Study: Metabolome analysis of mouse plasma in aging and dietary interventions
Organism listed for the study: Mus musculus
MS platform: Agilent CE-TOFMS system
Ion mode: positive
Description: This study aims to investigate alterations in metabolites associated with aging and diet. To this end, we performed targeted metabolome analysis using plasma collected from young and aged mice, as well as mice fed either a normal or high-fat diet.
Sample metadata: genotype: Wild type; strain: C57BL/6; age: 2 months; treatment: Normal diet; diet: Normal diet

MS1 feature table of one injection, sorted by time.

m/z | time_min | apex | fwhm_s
66.936 | 38.93 | 3.3e3 | 9
163.026 | 38.93 | 3.0e3 | 5
105.055 | 38.95 | 3.9e3 | 15
55.037 | 38.96 | 1.1e4 | 20
66.028 | 38.97 | 9.3e3 | 5
177.011 | 38.97 | 8.5e3 | 17
87.043 | 38.97 | 6.6e3 | 19
87.080 | 38.97 | 2.8e3 | 7
66.160 | 38.98 | 1.3e4 | 3
68.998 | 38.98 | 5.5e3 | 36
66.399 | 38.99 | 5.9e3 | 5
68.019 | 39.01 | 3.9e3 | 18
163.019 | 39.01 | 3.0e3 | 17
66.832 | 39.02 | 3.8e3 | 17
87.076 | 39.02 | 3.1e3 | 7
134.997 | 39.04 | 5.2e3 | 7
83.149 | 39.04 | 2.8e3 | 10
107.072 | 39.06 | 3.5e3 | 5
153.035 | 39.11 | 5.6e3 | 16
67.161 | 39.11 | 4.0e3 | 7
116.996 | 39.12 | 5.1e3 | 7
162.991 | 39.12 | 4.0e3 | 17
66.766 | 39.13 | 3.8e3 | 6
67.021 | 39.13 | 3.2e3 | 6
68.022 | 39.14 | 4.4e3 | 15
55.037 | 39.15 | 1.1e4 | 28
64.980 | 39.15 | 2.8e3 | 11
66.230 | 39.18 | 8.0e3 | 5
97.172 | 39.18 | 5.6e3 | 19
151.089 | 39.18 | 4.5e3 | 7
107.072 | 39.18 | 3.9e3 | 9
97.212 | 39.18 | 3.3e3 | 5
425.220 | 39.19 | 7.1e3 | 13
297.239 | 39.21 | 2.8e3 | 4
67.171 | 39.24 | 3.4e3 | 9
116.986 | 39.26 | 4.4e3 | 4
117.010 | 39.26 | 2.8e3 | 4
151.095 | 39.27 | 4.1e3 | 5
66.000 | 39.29 | 9.4e3 | 7
83.149 | 39.32 | 2.7e3 | 29
297.245 | 39.32 | 2.7e3 | 8
67.247 | 39.33 | 2.7e3 | 8
64.017 | 39.34 | 3.5e3 | 49
68.080 | 39.34 | 2.9e3 | 7
297.239 | 39.34 | 2.7e3 | 9
116.996 | 39.35 | 5.3e3 | 5
135.002 | 39.36 | 6.1e3 | 5
153.030 | 39.36 | 5.9e3 | 32
219.054 | 39.36 | 5.9e3 | 27
165.063 | 39.36 | 4.6e3 | 37
151.045 | 39.37 | 1.1e4 | 41
133.035 | 39.37 | 1.0e4 | 41
359.239 | 39.37 | 8.2e3 | 6
153.007 | 39.37 | 6.2e3 | 31
151.095 | 39.37 | 3.9e3 | 9
84.961 | 39.37 | 3.1e3 | 33
75.075 | 39.38 | 6.0e3 | 54
134.997 | 39.38 | 5.3e3 | 27
75.046 | 39.38 | 5.0e3 | 46
66.672 | 39.41 | 4.2e3 | 7
66.380 | 39.43 | 6.3e3 | 3
359.245 | 39.45 | 8.4e3 | 5
66.465 | 39.45 | 5.3e3 | 6
135.027 | 39.45 | 2.8e3 | 7
68.023 | 39.47 | 4.1e3 | 8
68.072 | 39.49 | 2.7e3 | 9
68.996 | 39.52 | 5.3e3 | 13
117.010 | 39.53 | 2.7e3 | 6
66.230 | 39.55 | 8.6e3 | 7
93.024 | 39.55 | 6.7e3 | 92
66.582 | 39.55 | 4.6e3 | 3
66.719 | 39.55 | 4.0e3 | 5
67.195 | 39.56 | 3.1e3 | 5
66.686 | 39.61 | 4.3e3 | 9
297.239 | 39.62 | 3.0e3 | 15
55.037 | 39.67 | 1.0e4 | 33
66.206 | 39.67 | 8.8e3 | 6
135.007 | 39.67 | 5.3e3 | 4
66.465 | 39.68 | 5.6e3 | 5
67.271 | 39.68 | 2.8e3 | 5
174.993 | 39.69 | 5.9e3 | 30
151.090 | 39.69 | 3.6e3 | 6
211.036 | 39.69 | 2.6e3 | 11
66.160 | 39.71 | 1.3e4 | 11
237.046 | 39.73 | 3.4e3 | 9
67.384 | 39.74 | 2.7e3 | 6
425.213 | 39.75 | 8.0e3 | 20
67.190 | 39.76 | 3.0e3 | 9
151.096 | 39.77 | 3.7e3 | 12
65.921 | 39.78 | 9.9e3 | 8
66.314 | 39.78 | 6.8e3 | 7
251.047 | 39.79 | 4.0e3 | 7
107.073 | 39.79 | 3.9e3 | 37
66.277 | 39.81 | 7.3e3 | 7
152.130 | 39.82 | 3.2e3 | 238
66.709 | 39.83 | 4.2e3 | 5
66.761 | 39.83 | 4.0e3 | 5
66.907 | 39.83 | 3.4e3 | 5
249.089 | 39.84 | 4.4e3 | 19
123.067 | 39.84 | 3.3e3 | 20
131.032 | 39.86 | 3.1e3 | 23
203.054 | 39.87 | 7.5e3 | 16
109.051 | 39.87 | 3.5e3 | 21
149.011 | 39.88 | 1.2e4 | 6
155.030 | 39.88 | 1.0e4 | 19
293.072 | 39.88 | 9.4e3 | 13
265.027 | 39.88 | 8.0e3 | 9
93.087 | 39.88 | 7.2e3 | 559
207.024 | 39.88 | 7.2e3 | 32
251.040 | 39.88 | 5.7e3 | 9
200.548 | 39.88 | 5.0e3 | 6
235.069 | 39.88 | 4.8e3 | 17
66.813 | 39.88 | 3.8e3 | 5
219.027 | 39.88 | 3.7e3 | 10
67.171 | 39.88 | 3.6e3 | 8
192.053 | 39.88 | 3.4e3 | 12
249.052 | 39.88 | 2.7e3 | 11
211.041 | 39.88 | 2.6e3 | 13
67.351 | 39.88 | 2.6e3 | 7
181.062 | 39.89 | 9.5e3 | 9
63.045 | 39.89 | 5.9e3 | 21
225.041 | 39.89 | 3.3e3 | 23
177.064 | 39.89 | 3.1e3 | 9
77.062 | 39.89 | 2.8e3 | 27
205.030 | 39.91 | 1.2e4 | 19
177.059 | 39.91 | 3.7e3 | 23
147.041 | 39.91 | 3.5e3 | 16
66.342 | 39.92 | 6.5e3 | 3
108.066 | 39.92 | 5.3e3 | 19
223.041 | 39.92 | 4.7e3 | 19
66.596 | 39.93 | 4.7e3 | 7
425.220 | 39.94 | 7.7e3 | 60
67.026 | 39.94 | 3.2e3 | 14
66.230 | 39.95 | 8.2e3 | 3
87.084 | 39.96 | 2.7e3 | 3
68.019 | 39.97 | 3.7e3 | 5
67.214 | 39.97 | 3.0e3 | 6
66.028 | 39.99 | 8.8e3 | 7
66.347 | 40.01 | 6.4e3 | 5
66.907 | 40.01 | 3.6e3 | 4
237.046 | 40.01 | 3.4e3 | 7
67.238 | 40.03 | 2.9e3 | 15
67.166 | 40.04 | 3.6e3 | 9
66.935 | 40.04 | 3.3e3 | 7
267.234 | 40.04 | 2.8e3 | 22
83.149 | 40.04 | 2.8e3 | 13
66.024 | 40.05 | 8.7e3 | 5
67.025 | 40.05 | 3.2e3 | 5
297.245 | 40.05 | 2.8e3 | 25
191.039 | 40.06 | 5.5e3 | 31
66.160 | 40.07 | 1.3e4 | 13
135.007 | 40.07 | 5.1e3 | 20
66.662 | 40.08 | 4.2e3 | 4
66.813 | 40.09 | 3.7e3 | 6
151.090 | 40.12 | 4.0e3 | 17
68.020 | 40.15 | 4.0e3 | 6
297.239 | 40.16 | 2.8e3 | 13
68.071 | 40.16 | 2.7e3 | 5
64.018 | 40.17 | 3.6e3 | 28
125.039 | 40.17 | 2.6e3 | 55
66.601 | 40.21 | 4.5e3 | 6
182.038 | 40.21 | 2.7e3 | 14
116.986 | 40.22 | 5.4e3 | 15
84.962 | 40.22 | 2.9e3 | 11
165.063 | 40.23 | 4.8e3 | 11
457.353 | 40.24 | 3.0e3 | 47
425.213 | 40.26 | 6.4e3 | 12
151.095 | 40.26 | 3.8e3 | 10
67.026 | 40.26 | 3.1e3 | 7
66.253 | 40.27 | 8.1e3 | 6
67.332 | 40.28 | 2.6e3 | 5
66.399 | 40.29 | 5.9e3 | 7
66.610 | 40.29 | 4.6e3 | 9
83.149 | 40.29 | 2.7e3 | 12
116.996 | 40.31 | 6.1e3 | 7
107.072 | 40.32 | 4.1e3 | 31
135.027 | 40.32 | 2.7e3 | 6
65.855 | 40.35 | 1.1e4 | 4
66.597 | 40.35 | 4.6e3 | 7
66.521 | 40.36 | 5.2e3 | 7
67.162 | 40.37 | 3.5e3 | 8
67.021 | 40.37 | 3.3e3 | 4
67.257 | 40.38 | 2.8e3 | 5
66.160 | 40.39 | 1.3e4 | 6
65.818 | 40.42 | 1.2e4 | 5
97.171 | 40.43 | 4.2e3 | 58
55.037 | 40.44 | 1.1e4 | 14
107.069 | 40.46 | 3.5e3 | 6
66.230 | 40.48 | 8.3e3 | 4
151.095 | 40.48 | 4.0e3 | 5
68.018 | 40.48 | 3.8e3 | 9
66.253 | 40.49 | 8.0e3 | 5
182.038 | 40.49 | 2.6e3 | 7
385.291 | 40.52 | 2.7e3 | 83
75.078 | 40.54 | 5.8e3 | 33
182.033 | 40.54 | 2.8e3 | 33
129.034 | 40.54 | 2.6e3 | 44
66.582 | 40.57 | 5.0e3 | 5
162.991 | 40.57 | 4.2e3 | 5
66.667 | 40.61 | 4.3e3 | 5
